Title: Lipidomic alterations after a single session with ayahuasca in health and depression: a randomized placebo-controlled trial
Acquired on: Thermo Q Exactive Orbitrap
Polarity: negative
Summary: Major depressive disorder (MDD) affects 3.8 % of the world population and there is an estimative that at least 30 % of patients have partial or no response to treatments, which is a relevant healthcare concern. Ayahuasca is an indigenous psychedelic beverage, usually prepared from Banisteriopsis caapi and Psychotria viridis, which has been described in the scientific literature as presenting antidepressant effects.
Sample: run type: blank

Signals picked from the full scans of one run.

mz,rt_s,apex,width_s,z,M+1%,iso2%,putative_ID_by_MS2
348.903,11,9.2e5,7,1,17,13,
270.926,11,6.8e5,11,-,-,-,
252.915,11,4.6e5,6,-,-,-,
133.014,12,7.3e5,10,-,-,-,C4H5O5-
147.030,13,5.5e5,17,-,-,-,
141.017,13,1.6e6,4,-,-,-,
123.902,21,5.6e5,45,-,-,-,
424.856,22,5.5e5,20,-,-,-,
348.876,23,8.8e5,22,-,-,-,
412.874,23,7.8e5,20,1,27,51,
235.954,27,2.8e6,22,-,-,-,
313.931,31,6.5e6,18,-,-,-,
391.908,32,2.4e6,15,-,-,-,
295.920,32,5.2e5,15,-,-,-,
469.885,32,7.4e5,12,1,24,19,
373.898,32,5.5e5,17,-,-,-,
315.927,33,7.0e5,23,-,-,-,
392.907,33,6.0e5,22,-,-,-,
355.978,35,6.0e5,18,-,-,-,
380.033,37,7.7e5,16,1,23,17,
434.861,38,5.4e5,31,-,-,-,
468.282,39,1.2e6,11,1,30,6,
146.966,42,9.0e6,7,-,-,-,
171.981,44,9.7e5,4,-,-,-,
279.918,45,5.3e8,4,1,2,9,C2HF6NO4S2 [M-H]-
139.007,45,1.4e7,4,1,3,-,C3H7O4S-
196.996,45,6.7e6,4,-,-,-,
146.960,45,3.0e6,4,-,-,-,
196.000,45,2.8e6,4,-,-,-,
283.909,45,1.1e6,4,-,-,-,
677.959,45,9.1e5,4,-,-,-,
373.187,45,7.7e5,6,-,-,-,
260.873,45,7.7e5,4,-,-,-,
210.921,45,4.8e5,5,-,-,-,
582.825,46,1.8e7,4,1,6,18,
200.945,46,1.8e6,6,-,-,-,
178.963,46,1.6e6,4,-,-,-,
605.901,46,1.2e6,4,-,-,-,
698.959,46,9.2e5,4,-,-,-,
577.869,46,9.2e5,3,-,-,-,
145.051,46,6.4e5,8,-,-,-,
301.004,46,5.4e5,3,-,-,-,
647.947,46,5.3e5,3,-,-,-,
223.985,46,3.8e6,5,-,-,-,
282.948,47,6.5e5,6,-,-,-,
127.001,50,2.1e6,16,-,-,-,
245.139,50,1.6e6,4,1,12,-,C12H21O5-
531.329,52,1.6e6,4,1,29,-,
223.020,53,3.1e6,44,-,-,-,
242.176,54,5.2e5,5,1,14,-,C13H24NO3-
141.017,55,6.8e7,156,1,4,1,
305.023,55,1.8e6,34,1,9,-,
387.026,55,6.9e5,26,1,11,-,
473.276,55,6.5e5,6,1,28,-,
293.176,56,9.1e6,5,1,18,2,
239.129,56,8.8e5,4,1,15,-,C13H19O4-
375.179,56,7.9e5,4,-,-,-,
236.105,56,6.6e5,5,1,15,-,
759.465,56,5.1e5,4,1,38,-,
265.148,57,6.9e5,5,1,12,-,
374.895,58,7.6e5,180,-,-,-,
277.181,58,5.6e5,6,1,20,-,
396.931,58,5.3e5,64,-,-,-,
314.928,59,1.2e6,184,-,-,-,
297.153,60,6.9e5,7,1,18,14,
181.072,60,5.1e5,5,-,-,-,
127.001,62,2.0e6,14,-,-,-,
421.187,62,1.5e6,4,1,20,-,
151.040,62,9.1e5,7,1,9,-,
375.181,62,8.1e5,5,1,22,-,
336.964,62,5.1e5,38,-,-,-,
435.203,63,3.3e7,5,1,26,4,C23H31O8-
411.158,63,8.9e6,4,1,25,32,
438.177,63,6.8e6,4,1,21,4,
277.108,63,5.1e5,4,-,-,-,
453.169,65,8.3e5,10,1,24,32,
141.053,65,5.1e5,52,-,-,-,
463.303,65,4.8e5,6,1,23,-,
477.213,65,5.6e6,5,1,30,5,
254.961,65,2.0e6,121,-,-,-,
311.169,65,2.0e6,7,1,19,7,
480.187,65,5.1e5,5,1,26,-,
793.381,68,1.5e6,6,1,60,18,
796.356,68,7.5e5,5,1,44,14,
769.336,68,5.4e5,5,1,55,40,
519.224,69,5.5e5,5,1,28,-,
345.203,71,1.1e6,5,-,-,-,
219.106,73,9.0e5,5,1,9,-,
325.184,74,2.4e6,7,1,17,5,C18H29O3S-
445.187,74,1.0e6,5,1,23,-,
719.344,76,1.1e6,5,1,46,12,
722.319,76,8.0e5,5,1,44,12,
142.020,77,2.3e6,12,-,-,-,
127.001,77,1.6e6,20,-,-,-,
339.200,82,1.4e6,8,1,21,6,
473.218,84,1.9e6,5,1,26,4,
156.991,85,4.5e6,23,1,4,7,
142.020,89,2.1e6,4,-,-,-,
397.205,89,4.5e5,5,1,26,-,
573.339,91,3.0e6,5,1,34,8,
